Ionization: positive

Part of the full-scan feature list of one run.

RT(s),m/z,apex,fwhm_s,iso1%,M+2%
241,560.520,3.9e4,2,-,-
241,686.644,2.8e4,2,109,-
241,680.156,2.5e4,2,-,-
241,552.714,2.2e4,2,-,-
241,557.112,1.9e4,2,-,-
242,919.233,1.0e5,2,151,-
242,556.540,1.0e5,2,-,-
242,560.349,9.6e4,2,-,-
242,695.929,8.5e4,2,-,-
242,564.559,8.4e4,2,-,-
242,559.359,7.8e4,2,-,-
242,920.887,7.1e4,2,144,-
242,556.742,6.6e4,2,57,-
242,557.542,6.1e4,2,-,-
242,699.150,5.2e4,2,-,-
242,689.678,5.2e4,2,92,-
242,710.406,4.9e4,2,41,-
242,570.928,4.6e4,2,-,-
242,697.652,4.3e4,2,72,-
242,697.901,4.2e4,2,-,-
242,541.934,4.0e4,3,-,-
242,681.415,3.8e4,1,-,-
242,697.172,3.7e4,2,-,-
242,922.876,3.7e4,2,-,-
242,698.897,3.3e4,2,126,-
242,924.191,3.2e4,2,147,-
242,564.924,3.2e4,2,-,-
242,561.518,3.1e4,2,-,-
242,939.529,2.8e4,1,-,-
242,938.857,2.7e4,1,-,-
242,563.921,2.5e4,1,-,-
242,562.721,2.5e4,2,-,-
242,562.319,2.0e4,2,-,-
242,558.318,1.7e4,2,-,-
242,933.914,1.0e5,2,154,-
242,707.427,9.8e4,2,97,-
242,700.937,9.6e4,2,-,-
242,706.935,9.2e4,2,-,-
242,565.145,9.2e4,2,-,-
242,568.163,8.6e4,2,-,-
242,565.547,8.0e4,2,-,-
242,564.155,7.4e4,2,-,-
242,935.566,7.0e4,2,137,-
242,570.149,5.9e4,3,-,-
242,710.158,5.4e4,2,60,-
242,700.683,5.2e4,2,115,-
242,708.907,4.3e4,2,-,-
242,569.323,4.0e4,2,-,-
242,573.729,3.8e4,2,-,-
242,572.726,3.5e4,1,-,-
242,708.178,3.5e4,1,-,-
242,701.435,2.6e4,2,-,-
242,571.128,2.6e4,2,-,-
242,567.123,2.1e4,2,-,-
242,566.923,1.4e4,1,-,-
242,948.584,9.3e4,2,159,-
242,717.939,9.3e4,2,112,-
242,574.353,8.7e4,2,-,-
242,570.741,8.2e4,2,-,-
242,572.961,7.9e4,1,-,-
242,950.238,7.3e4,2,128,-
242,559.547,6.0e4,2,-,-
242,721.163,4.9e4,2,74,-
242,554.138,4.8e4,2,-,-
242,711.690,4.7e4,1,117,-
242,721.418,4.5e4,2,-,-
242,719.667,4.1e4,2,71,-
242,581.135,4.1e4,2,-,-
242,719.915,3.9e4,2,-,-
242,708.656,3.8e4,2,89,-
242,581.535,3.8e4,2,-,-
242,554.339,3.7e4,1,-,-
242,570.324,3.5e4,3,-,-
242,579.932,3.3e4,2,-,-
242,574.726,3.1e4,2,-,-
242,712.912,2.9e4,2,-,-
242,580.134,2.8e4,2,-,-
242,712.469,2.4e4,2,-,-
242,571.321,2.3e4,2,-,-
242,567.323,2.0e4,2,-,-
243,573.362,8.7e4,2,-,-
243,566.348,8.0e4,2,-,-
243,571.748,5.8e4,2,-,-
243,964.918,5.7e4,2,137,-
243,579.750,5.0e4,2,-,-
243,579.131,4.5e4,2,-,-
243,703.427,4.4e4,1,-,-
243,563.146,4.3e4,2,-,-
243,582.532,3.9e4,2,-,-
243,588.736,3.7e4,2,-,-
243,575.932,3.7e4,2,-,-
243,580.331,3.6e4,1,-,-
243,583.531,2.9e4,2,-,-
243,584.934,2.9e4,2,-,-
243,703.678,2.8e4,1,-,-
243,968.216,2.3e4,1,-,-
243,576.129,2.1e4,2,-,-
243,943.578,1.9e4,2,-,-
243,728.948,9.4e4,2,-,-
243,581.764,9.3e4,2,-,-
